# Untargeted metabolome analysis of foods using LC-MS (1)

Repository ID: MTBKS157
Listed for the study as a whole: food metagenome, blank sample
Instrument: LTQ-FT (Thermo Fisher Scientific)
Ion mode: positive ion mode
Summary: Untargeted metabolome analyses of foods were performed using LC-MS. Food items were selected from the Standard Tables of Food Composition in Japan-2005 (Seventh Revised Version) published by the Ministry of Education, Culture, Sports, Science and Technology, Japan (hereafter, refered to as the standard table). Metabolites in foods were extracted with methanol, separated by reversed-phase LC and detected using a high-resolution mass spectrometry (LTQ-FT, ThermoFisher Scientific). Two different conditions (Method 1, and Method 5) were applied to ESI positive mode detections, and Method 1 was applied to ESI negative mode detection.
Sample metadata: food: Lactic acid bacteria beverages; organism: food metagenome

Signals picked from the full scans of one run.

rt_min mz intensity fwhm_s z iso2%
34.65 744.348 3.3e4 11 2 -
34.65 505.804 3.3e4 11 2 -
34.65 551.941 2.0e4 11 3 -
34.65 915.361 1.7e4 15 1 -
34.68 824.672 4.0e4 17 2 -
34.68 788.152 2.8e4 22 2 -
34.68 484.571 2.3e4 9 - -
34.68 985.485 2.1e4 22 1 -
34.68 613.756 1.9e4 27 - -
34.68 493.246 1.9e4 26 - -
34.68 628.528 1.6e4 9 - -
34.68 915.516 1.6e4 11 1 -
34.68 553.582 1.6e4 13 3 -
34.71 824.923 6.4e4 20 2 -
34.71 550.117 3.8e4 18 2 -
34.71 788.402 3.7e4 25 2 -
34.71 789.142 2.5e4 29 - -
34.71 394.576 1.6e4 14 - -
34.71 660.118 1.5e4 17 - -
34.74 523.274 2.0e4 13 3 -
34.74 845.452 1.4e4 11 - -
34.77 784.660 5.6e4 11 - -
34.77 784.409 4.9e4 15 2 -
34.77 523.108 1.5e4 18 3 -
34.77 324.207 1.5e4 124 - -
34.77 789.156 1.5e4 13 - -
34.80 747.638 6.4e4 22 2 -
34.80 628.330 5.6e4 16 - -
34.80 784.157 3.2e4 15 1 -
34.80 613.774 2.2e4 24 - -
34.83 484.571 3.9e4 13 - -
34.83 523.443 3.8e4 9 - -
34.83 927.477 2.9e4 13 1 -
34.83 453.251 2.6e4 14 2 -
34.83 523.276 2.1e4 16 3 -
34.83 943.451 1.9e4 13 1 -
34.83 622.726 1.9e4 15 - -
34.83 552.396 1.8e4 60 - -
34.83 789.128 1.8e4 9 - -
34.83 394.711 1.6e4 11 2 -
34.86 595.719 6.7e4 14 - -
34.86 595.919 4.3e4 11 - -
34.86 505.589 2.3e4 7 - -
34.86 743.645 2.2e4 14 2 -
34.86 419.198 1.8e4 14 2 -
34.86 590.716 1.6e4 9 - -
34.86 781.857 1.5e4 13 2 -
34.89 748.391 4.2e4 24 - -
34.89 743.895 3.0e4 13 - -
34.89 590.315 2.7e4 15 - -
34.89 590.114 1.8e4 17 - -
34.92 563.292 6.2e4 15 1 -
34.92 590.515 1.8e4 18 - -
34.92 384.724 1.5e4 7 2 -
34.95 700.339 3.4e4 11 2 -
34.95 788.395 1.7e4 15 - -
34.98 557.904 2.7e4 13 - -
34.98 707.124 2.1e4 11 2 -
34.98 557.704 1.8e4 15 - -
34.98 558.105 1.5e4 17 - -
34.98 558.305 1.5e4 9 - -
34.98 696.878 1.5e4 13 2 -
35.01 717.356 2.7e4 11 2 -
35.01 690.472 2.2e4 30 - -
35.01 697.129 1.7e4 19 - -
35.04 707.376 3.9e4 21 2 -
35.04 656.614 1.5e4 13 - -
35.04 394.573 1.5e4 82 - -
35.08 747.638 2.7e4 15 - -
35.08 613.765 2.4e4 15 - -
35.08 552.391 1.5e4 15 - -
35.11 707.126 2.5e4 11 1 -
35.11 789.108 1.6e4 24 - -
35.15 596.801 2.7e4 12 2 -
35.17 887.942 7.0e4 15 2 -
35.17 518.259 4.9e4 13 2 -
35.17 757.878 2.5e4 31 - -
35.17 505.924 1.6e4 21 - -
35.17 767.880 1.5e4 19 - -
35.20 740.831 4.6e4 23 2 -
35.20 592.297 2.0e4 17 3 -
35.20 632.794 1.5e4 11 2 -
35.23 757.378 6.5e4 35 1 -
35.23 430.219 4.4e4 38 3 -
35.23 644.824 2.0e4 17 2 -
35.23 666.612 1.6e4 32 2 -
35.27 725.851 7.2e4 11 2 -
35.27 666.863 2.8e4 24 - -
35.30 583.769 3.0e4 13 2 -
35.30 407.202 1.6e4 18 - -
35.33 629.305 1.7e4 22 2 -
35.33 601.623 1.6e4 30 - -
35.36 628.331 1.7e4 15 1 -
35.36 788.898 1.6e4 25 - -
35.39 433.218 3.7e4 15 1 -
35.39 789.132 2.0e4 20 - -
35.39 629.055 1.6e4 15 2 -
35.42 636.330 2.7e4 21 2 -
35.42 690.494 2.6e4 24 - -
35.42 613.774 2.6e4 32 - -
35.42 424.925 1.5e4 19 - -
35.45 898.453 7.1e4 13 1 10
35.45 449.729 3.9e4 13 2 -
35.45 974.505 2.5e4 17 1 27
35.45 824.918 2.0e4 15 2 -
35.45 690.465 1.8e4 26 - -
35.45 618.306 1.7e4 23 - -
35.45 771.181 1.7e4 19 - -
35.48 751.332 4.7e4 13 3 -
35.48 552.389 1.5e4 17 - -
35.48 601.289 1.5e4 24 - -
35.51 1126.498 2.4e4 17 2 -
35.51 588.793 2.2e4 17 2 -
35.51 514.263 1.9e4 15 2 -
35.51 585.896 1.7e4 21 - -
35.51 589.043 1.7e4 15 - -
35.55 690.482 2.2e4 34 - -
35.55 738.773 2.2e4 13 - -
35.55 789.119 1.7e4 26 - -
35.58 748.384 2.4e4 25 - -
35.58 586.095 1.6e4 8 - -
35.58 615.811 1.5e4 25 - -
35.61 644.314 4.6e4 19 1 -
35.61 644.825 2.1e4 13 - -
35.61 613.782 1.8e4 19 - -
35.61 997.512 1.8e4 30 1 -
35.61 588.541 1.6e4 21 - -
35.61 738.570 1.6e4 13 - -
35.64 599.276 4.0e4 17 3 -
35.64 748.135 2.8e4 26 2 -
35.64 548.029 2.4e4 6 2 -
35.64 370.198 1.8e4 9 3 -
35.64 430.553 1.7e4 9 - -
35.64 652.329 1.5e4 13 - -
35.64 797.429 1.4e4 9 3 -
35.67 548.279 2.2e4 15 - -
35.67 599.635 1.9e4 13 - -
35.67 376.868 1.7e4 13 - -
35.70 565.593 6.0e4 13 3 -
35.70 583.769 3.9e4 11 2 -
35.73 638.795 4.8e4 15 2 -
35.73 748.385 2.1e4 18 - -
35.73 706.161 1.9e4 11 - -
35.77 627.275 2.4e4 15 1 -
35.77 662.313 1.5e4 15 3 -
35.80 812.451 6.0e4 15 1 12
35.80 783.364 2.0e4 17 2 -
35.80 723.591 1.4e4 20 - -
35.83 655.792 3.8e4 16 2 -
35.83 789.142 2.0e4 39 - -
35.86 593.535 1.9e4 13 2 -
35.86 593.285 1.8e4 9 - -
35.89 773.859 4.0e4 11 2 -
35.89 743.412 1.6e4 11 3 -
35.92 555.303 3.9e4 13 2 -
35.92 580.290 2.1e4 16 2 -
35.92 474.292 2.0e4 11 - -
35.92 743.892 2.0e4 14 2 -
35.92 629.327 1.6e4 14 2 -
35.98 246.170 5.8e4 20 1 -
35.98 545.258 4.1e4 14 3 -
35.98 706.330 1.7e4 13 - -
35.98 683.077 1.6e4 13 - -
36.04 684.301 1.9e4 14 1 -
36.07 511.575 6.2e4 13 3 -
36.07 682.828 2.6e4 14 2 -
36.07 683.080 2.2e4 15 - -
36.10 830.920 2.8e4 13 2 -
36.10 662.865 2.8e4 11 2 -
36.10 690.502 2.5e4 31 - -
36.10 523.248 2.2e4 11 - -
36.10 706.081 1.5e4 16 2 -
36.13 468.561 5.9e4 7 1 -
36.13 757.352 5.4e4 13 1 -
36.13 716.364 3.4e4 15 2 -
36.13 610.817 3.3e4 13 2 -
36.13 706.335 2.8e4 15 2 -
36.13 706.581 1.5e4 24 2 -
36.16 682.578 1.7e4 20 - -
36.16 352.211 1.6e4 9 2 -
36.16 689.392 1.6e4 9 3 -
36.19 642.567 1.7e4 15 - -
36.19 552.406 1.7e4 35 - -
36.22 470.740 4.1e4 10 2 -
36.22 702.338 3.2e4 13 2 -
36.22 533.906 2.0e4 10 3 -
36.22 491.574 1.9e4 7 - -
36.22 629.306 1.7e4 11 - -
36.22 456.926 1.5e4 13 3 -
36.22 558.261 1.5e4 11 3 -
36.25 433.218 3.9e4 36 - -
36.25 642.317 2.8e4 17 - -
36.25 666.321 2.6e4 22 - -
36.25 758.336 2.5e4 13 1 -
36.25 841.861 1.9e4 13 2 -
36.25 521.720 1.8e4 11 2 -
36.29 666.070 4.9e4 13 - -
36.29 613.772 2.3e4 31 - -
36.29 642.066 2.0e4 15 - -
36.29 1173.313 1.7e4 24 - -
